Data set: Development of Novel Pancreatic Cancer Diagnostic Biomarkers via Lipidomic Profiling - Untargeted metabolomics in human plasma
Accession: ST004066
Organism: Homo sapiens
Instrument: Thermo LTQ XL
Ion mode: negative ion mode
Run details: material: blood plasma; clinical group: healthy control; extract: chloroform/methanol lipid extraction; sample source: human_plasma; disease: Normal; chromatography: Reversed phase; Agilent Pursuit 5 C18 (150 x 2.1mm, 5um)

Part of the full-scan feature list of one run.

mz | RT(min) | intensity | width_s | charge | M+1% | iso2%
91.0 | 0.09 | 1.9e6 | 6 | - | - | -
89.0 | 0.09 | 8.0e4 | 36 | - | - | -
91.0 | 0.25 | 7.3e5 | 2 | - | - | -
169.0 | 0.30 | 4.7e4 | 5 | - | - | -
91.0 | 0.38 | 4.4e5 | 4 | - | - | -
169.0 | 0.57 | 5.0e4 | 5 | - | - | -
91.0 | 0.66 | 9.7e5 | 3 | - | - | -
89.0 | 0.71 | 6.0e4 | 3 | - | - | -
169.0 | 0.86 | 5.3e4 | 10 | - | - | -
91.0 | 0.91 | 1.1e6 | 4 | - | - | -
89.0 | 0.91 | 6.9e4 | 10 | - | - | -
162.8 | 1.04 | 7.5e5 | 3 | - | - | -
160.8 | 1.04 | 7.4e5 | 3 | - | - | -
197.8 | 1.05 | 5.6e5 | 3 | - | - | -
195.8 | 1.05 | 4.2e5 | 2 | - | - | -
199.8 | 1.05 | 2.8e5 | 2 | - | - | -
150.9 | 1.07 | 1.7e6 | 3 | - | - | -
152.9 | 1.07 | 1.7e6 | 3 | - | - | -
268.8 | 1.07 | 1.4e6 | 3 | - | - | -
210.8 | 1.07 | 1.1e6 | 3 | - | - | -
270.8 | 1.07 | 9.4e5 | 2 | - | - | -
266.8 | 1.07 | 9.4e5 | 3 | - | - | -
208.8 | 1.07 | 8.7e5 | 3 | - | - | -
154.9 | 1.07 | 5.5e5 | 4 | - | - | -
212.8 | 1.07 | 5.5e5 | 2 | - | - | -
94.9 | 1.08 | 1.6e6 | 7 | - | - | -
92.9 | 1.08 | 1.3e6 | 8 | - | - | -
215.0 | 1.09 | 3.0e6 | 11 | - | - | -
91.0 | 1.09 | 1.5e6 | 9 | - | - | -
217.0 | 1.09 | 9.7e5 | 11 | - | - | -
218.9 | 1.09 | 5.1e5 | 7 | - | - | -
220.9 | 1.09 | 4.7e5 | 6 | - | - | -
278.8 | 1.09 | 4.5e5 | 5 | - | - | -
276.8 | 1.10 | 3.4e5 | 3 | - | - | -
288.9 | 1.12 | 3.2e5 | 3 | - | - | -
286.9 | 1.12 | 3.1e5 | 6 | - | - | -
228.9 | 1.15 | 5.2e5 | 9 | - | - | -
179.1 | 1.17 | 1.7e6 | 11 | - | - | -
225.1 | 1.17 | 1.4e6 | 11 | - | - | -
230.9 | 1.17 | 3.5e5 | 7 | - | - | -
103.0 | 1.18 | 1.9e6 | 12 | - | - | -
105.0 | 1.19 | 6.3e5 | 11 | - | - | -
238.9 | 1.20 | 7.2e5 | 7 | - | - | -
170.9 | 1.20 | 6.2e5 | 10 | - | - | -
296.9 | 1.20 | 3.3e5 | 6 | - | - | -
113.0 | 1.21 | 3.5e6 | 7 | - | - | -
181.0 | 1.21 | 7.1e5 | 6 | - | - | -
249.0 | 1.21 | 6.1e5 | 5 | - | - | -
306.9 | 1.21 | 4.0e5 | 4 | - | - | -
157.0 | 1.25 | 6.1e5 | 8 | - | - | -
269.0 | 1.27 | 5.2e5 | 18 | - | - | -
89.0 | 1.28 | 6.3e5 | 11 | - | - | -
149.0 | 1.28 | 2.0e5 | 2 | - | - | -
147.0 | 1.29 | 6.1e5 | 5 | - | - | -
187.0 | 1.30 | 3.6e5 | 3 | - | - | -
167.0 | 1.31 | 5.5e5 | 7 | - | - | -
94.9 | 1.32 | 6.1e5 | 20 | - | - | -
152.9 | 1.32 | 5.8e5 | 18 | - | - | -
150.9 | 1.32 | 5.7e5 | 18 | - | - | -
210.8 | 1.32 | 3.9e5 | 12 | - | - | -
208.8 | 1.32 | 3.3e5 | 10 | - | - | -
266.8 | 1.32 | 3.3e5 | 7 | - | - | -
270.8 | 1.32 | 3.1e5 | 7 | - | - | -
154.9 | 1.35 | 1.8e5 | 23 | - | - | -
129.1 | 1.36 | 5.3e5 | 5 | - | - | -
367.2 | 1.36 | 3.8e5 | 3 | - | - | -
197.8 | 1.41 | 6.6e5 | 23 | - | - | -
195.8 | 1.41 | 5.0e5 | 23 | - | - | -
199.8 | 1.41 | 3.1e5 | 23 | - | - | -
160.8 | 1.47 | 9.2e5 | 24 | - | - | -
162.8 | 1.47 | 9.0e5 | 23 | - | - | -
164.8 | 1.47 | 2.9e5 | 23 | - | - | -
369.2 | 1.47 | 2.5e5 | 6 | - | - | -
242.2 | 1.58 | 3.0e5 | 7 | - | - | -
412.2 | 1.70 | 1.1e6 | 15 | - | - | -
411.2 | 1.70 | 8.1e5 | 13 | - | - | -
374.2 | 1.76 | 4.9e5 | 11 | - | - | -
420.2 | 1.77 | 3.7e6 | 11 | 1 | 23 | -
410.2 | 1.77 | 3.6e6 | 14 | - | - | -
413.2 | 1.77 | 2.3e5 | 14 | - | - | -
239.1 | 1.78 | 2.0e5 | 6 | - | - | -
154.9 | 1.86 | 1.9e5 | 36 | - | - | -
210.8 | 1.92 | 1.3e5 | 7 | - | - | -
105.0 | 1.92 | 1.2e5 | 6 | - | - | -
293.2 | 2.06 | 2.3e6 | 8 | 1 | 17 | -
91.0 | 2.06 | 1.7e6 | 3 | - | - | -
329.2 | 2.06 | 9.3e5 | 7 | - | - | -
191.1 | 2.06 | 4.9e5 | 8 | - | - | -
351.1 | 2.06 | 3.0e5 | 7 | - | - | -
331.1 | 2.06 | 2.9e5 | 7 | - | - | -
239.1 | 2.06 | 2.5e5 | 8 | - | - | -
164.9 | 2.06 | 2.0e5 | 20 | - | - | -
255.8 | 2.15 | 2.2e5 | 31 | - | - | -
257.8 | 2.15 | 2.0e5 | 31 | - | - | -
164.9 | 2.15 | 1.7e5 | 4 | - | - | -
221.8 | 2.16 | 1.0e5 | 13 | - | - | -
219.8 | 2.25 | 1.3e5 | 26 | - | - | -
187.1 | 2.30 | 1.0e5 | 56 | - | - | -
164.9 | 2.39 | 1.7e5 | 48 | - | - | -
91.0 | 2.40 | 6.3e5 | 4 | - | - | -
105.0 | 2.40 | 1.4e5 | 59 | - | - | -
160.9 | 2.40 | 8.1e4 | 16 | - | - | -
132.9 | 2.40 | 6.9e4 | 15 | - | - | -
232.9 | 2.40 | 6.7e4 | 33 | - | - | -
267.1 | 2.48 | 1.3e5 | 7 | - | - | -
229.1 | 2.54 | 6.3e4 | 7 | - | - | -
91.0 | 2.56 | 4.5e5 | 5 | - | - | -
170.9 | 2.57 | 1.1e5 | 50 | - | - | -
141.0 | 2.57 | 9.9e4 | 29 | - | - | -
119.9 | 2.57 | 6.0e4 | 18 | - | - | -
238.9 | 2.59 | 8.3e4 | 39 | - | - | -
265.1 | 2.66 | 2.3e5 | 9 | - | - | -
119.9 | 2.66 | 5.4e4 | 4 | - | - | -
233.2 | 2.72 | 2.3e5 | 7 | - | - | -
253.1 | 2.73 | 7.3e4 | 3 | - | - | -
113.0 | 2.75 | 9.0e5 | 88 | - | - | -
91.0 | 2.75 | 5.5e5 | 2 | - | - | -
175.0 | 2.75 | 2.6e5 | 64 | - | - | -
242.9 | 2.75 | 8.7e4 | 41 | - | - | -
243.2 | 2.75 | 7.1e4 | 13 | - | - | -
215.2 | 2.80 | 1.2e5 | 14 | - | - | -
181.0 | 2.87 | 1.6e5 | 75 | - | - | -
159.0 | 2.87 | 6.1e4 | 21 | - | - | -
249.0 | 2.88 | 8.1e4 | 34 | - | - | -
239.1 | 2.93 | 3.4e5 | 7 | - | - | -
311.2 | 2.98 | 2.0e5 | 13 | - | - | -
91.0 | 3.10 | 4.2e5 | 20 | - | - | -
391.3 | 3.13 | 5.9e6 | 7 | 1 | 25 | 3
427.3 | 3.13 | 1.7e6 | 7 | 1 | 23 | 30
449.3 | 3.13 | 2.6e5 | 8 | - | - | -
454.3 | 3.13 | 1.8e5 | 6 | - | - | -
459.3 | 3.14 | 3.2e5 | 7 | - | - | -
243.2 | 3.16 | 1.2e5 | 26 | - | - | -
241.2 | 3.22 | 1.5e5 | 6 | - | - | -
325.2 | 3.23 | 2.3e5 | 11 | - | - | -
164.9 | 3.23 | 7.0e4 | 9 | - | - | -
250.1 | 3.24 | 8.7e5 | 6 | 1 | 17 | -
293.2 | 3.24 | 4.6e5 | 6 | 1 | 14 | -
105.0 | 3.24 | 8.4e4 | 20 | - | - | -
238.9 | 3.34 | 6.5e4 | 9 | - | - | -
323.2 | 3.36 | 4.0e5 | 5 | - | - | -
313.1 | 3.36 | 3.1e5 | 5 | - | - | -
315.1 | 3.36 | 1.1e5 | 5 | - | - | -
277.2 | 3.36 | 1.0e5 | 3 | - | - | -
243.2 | 3.37 | 1.4e5 | 12 | - | - | -
249.0 | 3.37 | 8.9e4 | 20 | - | - | -
229.2 | 3.38 | 1.4e5 | 57 | - | - | -
297.2 | 3.38 | 9.2e4 | 42 | - | - | -
164.9 | 3.42 | 4.8e4 | 2 | - | - | -
339.2 | 3.42 | 2.4e5 | 9 | - | - | -
321.2 | 3.47 | 5.4e4 | 3 | - | - | -
243.2 | 3.49 | 2.0e5 | 15 | - | - | -
159.1 | 3.53 | 6.0e4 | 11 | - | - | -
512.3 | 3.55 | 3.8e5 | 5 | 1 | 26 | -
502.3 | 3.55 | 7.4e4 | 4 | - | - | -
586.3 | 3.56 | 2.5e5 | 6 | 1 | 30 | -
257.2 | 3.60 | 1.9e5 | 54 | - | - | -
145.1 | 3.60 | 5.8e4 | 16 | - | - | -
283.2 | 3.60 | 5.5e4 | 13 | - | - | -
215.2 | 3.61 | 7.4e4 | 38 | - | - | -
213.0 | 3.61 | 5.7e4 | 16 | - | - | -
249.0 | 3.62 | 6.1e4 | 3 | - | - | -
378.2 | 3.68 | 1.1e5 | 5 | - | - | -
473.3 | 3.69 | 4.0e5 | 6 | 1 | 26 | -
538.3 | 3.69 | 3.7e5 | 6 | 1 | 26 | -
269.2 | 3.69 | 9.6e4 | 11 | - | - | -
239.2 | 3.69 | 7.9e4 | 4 | - | - | -
528.3 | 3.69 | 7.3e4 | 3 | - | - | -
249.1 | 3.76 | 3.6e5 | 4 | - | - | -
271.2 | 3.76 | 2.2e5 | 47 | - | - | -
173.1 | 3.76 | 2.0e5 | 92 | - | - | -
187.1 | 3.76 | 1.2e5 | 52 | - | - | -
201.1 | 3.76 | 9.3e4 | 100 | - | - | -
145.1 | 3.76 | 7.4e4 | 19 | - | - | -
612.3 | 3.81 | 2.8e5 | 5 | 1 | 32 | -
588.3 | 3.82 | 4.0e5 | 6 | 1 | 32 | -
524.3 | 3.82 | 3.5e5 | 5 | 1 | 33 | -
526.3 | 3.82 | 1.1e5 | 4 | - | - | -
500.3 | 3.85 | 2.1e5 | 5 | - | - | -
564.3 | 3.86 | 1.0e6 | 5 | 1 | 28 | -
554.3 | 3.86 | 8.8e4 | 3 | - | - | -
295.2 | 3.86 | 8.8e4 | 4 | - | - | -
476.3 | 3.87 | 2.0e5 | 5 | - | - | -
530.3 | 3.94 | 1.6e5 | 13 | - | - | -
159.1 | 3.94 | 6.3e4 | 9 | - | - | -
285.2 | 3.95 | 2.7e5 | 35 | - | - | -
379.2 | 3.95 | 1.9e5 | 3 | - | - | -
215.2 | 3.95 | 6.8e4 | 10 | - | - | -
299.3 | 3.98 | 2.7e5 | 27 | - | - | -
311.3 | 3.98 | 8.3e4 | 16 | - | - | -
590.3 | 4.01 | 1.1e5 | 3 | - | - | -
566.3 | 4.02 | 7.0e4 | 3 | - | - | -
540.3 | 4.07 | 3.0e6 | 7 | 1 | 27 | 5
452.3 | 4.08 | 2.0e5 | 5 | - | - | -
480.3 | 4.08 | 4.4e4 | 4 | - | - | -
339.2 | 4.12 | 1.5e5 | 4 | - | - | -
145.1 | 4.13 | 7.0e4 | 5 | - | - | -
173.1 | 4.14 | 1.6e5 | 8 | - | - | -
297.2 | 4.15 | 2.4e5 | 5 | - | - | -
313.3 | 4.16 | 2.6e5 | 5 | - | - | -
566.3 | 4.17 | 8.1e5 | 5 | 1 | 31 | -
478.3 | 4.17 | 1.3e5 | 4 | - | - | -
215.2 | 4.17 | 6.8e4 | 4 | - | - | -
257.2 | 4.18 | 8.9e4 | 16 | - | - | -
301.2 | 4.19 | 4.7e5 | 5 | 1 | 23 | -
243.2 | 4.19 | 7.9e4 | 16 | - | - | -
299.3 | 4.20 | 2.4e5 | 16 | - | - | -
229.2 | 4.20 | 9.3e4 | 16 | - | - | -
353.3 | 4.20 | 6.2e4 | 10 | - | - | -
271.2 | 4.21 | 7.9e5 | 5 | 1 | 16 | -
313.3 | 4.21 | 2.9e5 | 12 | - | - | -
325.3 | 4.21 | 7.7e4 | 16 | - | - | -
277.2 | 4.24 | 1.2e5 | 3 | - | - | -
436.3 | 4.27 | 1.8e5 | 4 | - | - | -
524.3 | 4.28 | 8.1e4 | 2 | - | - | -
103.0 | 4.28 | 6.7e4 | 9 | - | - | -
215.2 | 4.28 | 6.1e4 | 4 | - | - | -
91.0 | 4.29 | 6.7e4 | 3 | - | - | -
554.3 | 4.32 | 8.7e4 | 7 | - | - | -
181.0 | 4.34 | 8.5e4 | 10 | - | - | -
249.0 | 4.34 | 6.0e4 | 2 | - | - | -
465.3 | 4.35 | 7.9e4 | 6 | - | - | -
363.2 | 4.39 | 1.6e6 | 4 | 1 | 24 | -
365.2 | 4.39 | 4.9e5 | 4 | 1 | 22 | -
395.2 | 4.39 | 2.3e5 | 5 | - | - | -
91.0 | 4.39 | 5.6e4 | 7 | - | - | -
327.2 | 4.40 | 2.6e6 | 4 | 1 | 25 | 3
283.2 | 4.40 | 1.5e5 | 4 | - | - | -
659.5 | 4.43 | 1.2e5 | 7 | - | - | -
479.4 | 4.43 | 8.8e4 | 5 | - | - | -
303.2 | 4.44 | 4.1e5 | 4 | 1 | 20 | -
349.3 | 4.47 | 1.4e6 | 4 | 1 | 19 | -
351.3 | 4.47 | 4.3e5 | 4 | 1 | 19 | -
113.0 | 4.48 | 4.5e5 | 21 | - | - | -
391.3 | 4.48 | 4.1e5 | 4 | - | - | -
393.3 | 4.48 | 1.3e5 | 2 | - | - | -
181.0 | 4.48 | 9.4e4 | 3 | - | - | -
359.3 | 4.49 | 4.3e5 | 4 | - | - | -
279.2 | 4.51 | 7.7e5 | 4 | 1 | 19 | -
341.3 | 4.51 | 2.9e5 | 12 | - | - | -
327.3 | 4.51 | 2.8e5 | 10 | - | - | -
325.2 | 4.51 | 1.1e5 | 2 | - | - | -
325.3 | 4.51 | 8.2e4 | 8 | - | - | -
339.3 | 4.51 | 7.5e4 | 3 | - | - | -
271.2 | 4.52 | 6.5e4 | 17 | - | - | -
568.4 | 4.54 | 1.0e6 | 5 | 1 | 30 | -
329.2 | 4.54 | 2.7e5 | 4 | - | - | -
480.3 | 4.54 | 2.1e5 | 5 | - | - | -
465.3 | 4.59 | 8.7e5 | 6 | 1 | 29 | -
187.1 | 4.59 | 7.4e4 | 6 | - | - | -
201.1 | 4.59 | 6.8e4 | 8 | - | - | -
173.1 | 4.60 | 1.1e5 | 9 | - | - | -
229.2 | 4.60 | 6.9e4 | 11 | - | - | -
243.2 | 4.60 | 6.1e4 | 11 | - | - | -
215.2 | 4.60 | 5.4e4 | 7 | - | - | -
365.2 | 4.66 | 8.3e4 | 5 | - | - | -
91.0 | 4.67 | 5.3e4 | 4 | - | - | -
103.0 | 4.68 | 5.3e4 | 4 | - | - | -
479.3 | 4.70 | 7.3e4 | 4 | - | - | -
187.1 | 4.71 | 5.5e4 | 11 | - | - | -
363.3 | 4.72 | 1.4e5 | 3 | - | - | -
464.3 | 4.74 | 9.6e4 | 4 | - | - | -
255.2 | 4.76 | 3.4e5 | 3 | - | - | -
327.3 | 4.76 | 3.0e5 | 7 | 1 | 21 | -
313.3 | 4.76 | 1.3e5 | 15 | - | - | -
353.3 | 4.76 | 9.9e4 | 10 | - | - | -
381.3 | 4.76 | 9.4e4 | 10 | - | - | -
325.3 | 4.76 | 9.3e4 | 6 | - | - | -
339.3 | 4.76 | 9.0e4 | 9 | - | - | -
367.3 | 4.76 | 8.9e4 | 11 | - | - | -
317.2 | 4.81 | 1.2e5 | 6 | - | - | -
473.3 | 4.82 | 1.0e5 | 3 | - | - | -
281.2 | 4.83 | 1.3e6 | 4 | 1 | 21 | -
327.3 | 4.83 | 2.6e5 | 4 | - | - | -
331.3 | 4.83 | 2.1e5 | 3 | - | - | -
341.3 | 4.84 | 3.1e5 | 10 | 1 | 23 | -
355.3 | 4.84 | 2.8e5 | 11 | - | - | -
369.3 | 4.84 | 2.4e5 | 10 | - | - | -
493.3 | 4.84 | 8.8e4 | 6 | - | - | -
397.4 | 4.84 | 8.2e4 | 6 | - | - | -
395.3 | 4.84 | 7.8e4 | 7 | - | - | -
113.0 | 4.85 | 7.6e5 | 13 | - | - | -
181.0 | 4.85 | 1.9e5 | 13 | - | - | -
249.0 | 4.85 | 1.3e5 | 14 | - | - | -
297.2 | 4.85 | 9.6e4 | 3 | - | - | -
334.3 | 4.88 | 9.6e4 | 3 | - | - | -
393.3 | 4.89 | 2.9e5 | 4 | 1 | 23 | -
395.3 | 4.89 | 9.9e4 | 3 | - | - | -
187.1 | 4.89 | 5.7e4 | 5 | - | - | -
229.2 | 4.90 | 5.2e4 | 17 | - | - | -
201.1 | 4.91 | 4.0e4 | 3 | - | - | -
377.3 | 4.98 | 1.7e6 | 5 | 1 | 21 | -
379.3 | 4.98 | 5.4e5 | 5 | 1 | 20 | -
387.3 | 4.98 | 3.2e5 | 5 | 1 | 21 | -
404.3 | 4.98 | 2.0e5 | 5 | 1 | 23 | -
564.3 | 5.00 | 2.9e5 | 5 | 1 | 35 | -
346.2 | 5.00 | 2.7e5 | 5 | 1 | 20 | -
103.0 | 5.00 | 7.0e4 | 14 | - | - | -
173.1 | 5.04 | 6.7e4 | 12 | - | - | -
173.1 | 5.19 | 8.5e4 | 10 | - | - | -
229.2 | 5.19 | 6.3e4 | 9 | - | - | -
243.2 | 5.19 | 5.6e4 | 12 | - | - | -
187.1 | 5.19 | 5.5e4 | 12 | - | - | -
201.1 | 5.19 | 5.3e4 | 10 | - | - | -
257.2 | 5.20 | 5.7e4 | 15 | - | - | -
250.1 | 5.20 | 4.6e4 | 11 | - | - | -
215.1 | 5.21 | 4.8e4 | 14 | - | - | -
271.2 | 5.23 | 5.4e4 | 13 | - | - | -
201.1 | 5.23 | 4.6e4 | 15 | - | - | -
187.1 | 5.24 | 7.4e4 | 22 | - | - | -
419.3 | 5.25 | 5.4e4 | 11 | - | - | -
433.3 | 5.25 | 4.3e4 | 7 | - | - | -
405.3 | 5.25 | 4.3e4 | 11 | - | - | -
319.2 | 5.29 | 9.8e4 | 3 | - | - | -
165.0 | 5.29 | 4.5e4 | 3 | - | - | -
283.3 | 5.30 | 2.3e5 | 5 | - | - | -
341.3 | 5.30 | 9.2e4 | 21 | - | - | -
372.3 | 5.33 | 3.2e5 | 4 | 1 | 25 | -
369.3 | 5.33 | 2.0e5 | 15 | - | - | -
383.4 | 5.33 | 1.9e5 | 17 | - | - | -
355.3 | 5.33 | 1.8e5 | 12 | - | - | -
397.4 | 5.33 | 1.5e5 | 14 | - | - | -
411.4 | 5.33 | 1.3e5 | 14 | - | - | -
374.3 | 5.33 | 1.2e5 | 4 | - | - | -
249.0 | 5.33 | 1.1e5 | 10 | - | - | -
299.3 | 5.33 | 7.2e4 | 23 | - | - | -
381.3 | 5.33 | 6.8e4 | 5 | - | - | -
409.4 | 5.33 | 6.5e4 | 4 | - | - | -
395.4 | 5.33 | 5.6e4 | 5 | - | - | -
353.3 | 5.34 | 7.1e4 | 6 | - | - | -
313.3 | 5.34 | 6.8e4 | 22 | - | - | -
425.4 | 5.34 | 5.6e4 | 8 | - | - | -
285.2 | 5.37 | 7.3e4 | 40 | - | - | -
229.2 | 5.38 | 8.8e4 | 37 | - | - | -
139.0 | 5.38 | 8.2e4 | 36 | - | - | -
257.2 | 5.38 | 8.0e4 | 9 | - | - | -
243.2 | 5.38 | 7.8e4 | 7 | - | - | -
103.0 | 5.38 | 5.7e4 | 3 | - | - | -
173.1 | 5.39 | 9.0e4 | 14 | - | - | -
271.2 | 5.39 | 6.9e4 | 15 | - | - | -
187.1 | 5.40 | 6.4e4 | 4 | - | - | -
201.1 | 5.40 | 5.9e4 | 4 | - | - | -
215.2 | 5.42 | 5.2e4 | 5 | - | - | -
173.1 | 5.43 | 7.3e4 | 12 | - | - | -
215.1 | 5.43 | 6.2e4 | 39 | - | - | -
187.1 | 5.44 | 1.1e5 | 43 | - | - | -
243.2 | 5.44 | 8.3e4 | 48 | - | - | -
229.1 | 5.44 | 6.8e4 | 36 | - | - | -
201.1 | 5.44 | 6.6e4 | 34 | - | - | -
419.3 | 5.45 | 8.9e4 | 8 | - | - | -
165.0 | 5.45 | 5.1e4 | 26 | - | - | -
405.3 | 5.46 | 1.2e5 | 6 | - | - | -
433.3 | 5.46 | 8.3e4 | 9 | - | - | -
447.4 | 5.46 | 7.9e4 | 16 | - | - | -
391.3 | 5.46 | 7.0e4 | 8 | - | - | -
257.2 | 5.46 | 5.5e4 | 19 | - | - | -
885.5 | 5.50 | 1.4e5 | 9 | 1 | 45 | -
461.4 | 5.50 | 5.7e4 | 9 | - | - | -
243.2 | 5.55 | 4.6e4 | 6 | - | - | -
271.2 | 5.74 | 4.7e4 | 7 | - | - | -
355.3 | 5.78 | 4.8e4 | 9 | - | - | -
257.2 | 5.79 | 5.4e4 | 8 | - | - | -
381.3 | 5.80 | 5.0e4 | 3 | - | - | -
181.0 | 5.87 | 5.6e4 | 24 | - | - | -
249.0 | 5.87 | 3.5e4 | 7 | - | - | -
103.0 | 5.93 | 4.1e4 | 18 | - | - | -
285.2 | 6.00 | 5.3e4 | 40 | - | - | -
229.2 | 6.01 | 7.3e4 | 30 | - | - | -
425.4 | 6.01 | 4.0e4 | 37 | - | - | -
293.2 | 6.01 | 3.9e4 | 38 | - | - | -
719.5 | 6.03 | 1.3e5 | 7 | 1 | 42 | -
257.2 | 6.03 | 6.6e4 | 31 | - | - | -
243.2 | 6.03 | 6.2e4 | 34 | - | - | -
173.1 | 6.04 | 1.1e5 | 36 | - | - | -
215.2 | 6.04 | 5.8e4 | 32 | - | - | -
327.3 | 6.04 | 3.9e4 | 48 | - | - | -
643.6 | 6.05 | 5.4e4 | 4 | - | - | -
201.1 | 6.09 | 6.9e4 | 38 | - | - | -
745.5 | 6.14 | 1.2e5 | 7 | 1 | 44 | -
201.1 | 6.17 | 6.1e4 | 5 | - | - | -
201.1 | 6.22 | 6.9e4 | 13 | - | - | -
215.2 | 6.22 | 5.6e4 | 8 | - | - | -
187.1 | 6.25 | 7.7e4 | 60 | - | - | -
173.1 | 6.26 | 1.2e5 | 7 | - | - | -
131.1 | 6.27 | 2.6e4 | 31 | - | - | -
181.0 | 6.31 | 3.1e4 | 15 | - | - | -
243.2 | 6.32 | 5.7e4 | 18 | - | - | -
733.5 | 6.36 | 4.4e4 | 6 | - | - | -
173.1 | 6.42 | 1.3e5 | 11 | - | - | -
215.2 | 6.42 | 5.1e4 | 10 | - | - | -
159.1 | 6.42 | 4.9e4 | 50 | - | - | -
395.4 | 6.42 | 2.5e4 | 6 | - | - | -
145.1 | 6.43 | 5.0e4 | 37 | - | - | -
138.0 | 6.43 | 3.1e4 | 33 | - | - | -
383.4 | 6.43 | 2.7e4 | 6 | - | - | -
824.5 | 6.51 | 9.4e4 | 8 | 1 | 49 | -
250.1 | 6.56 | 1.2e5 | 38 | - | - | -
213.0 | 6.57 | 2.6e4 | 60 | - | - | -
169.0 | 6.57 | 1.9e4 | 55 | - | - | -
800.5 | 6.63 | 2.0e4 | 4 | - | - | -
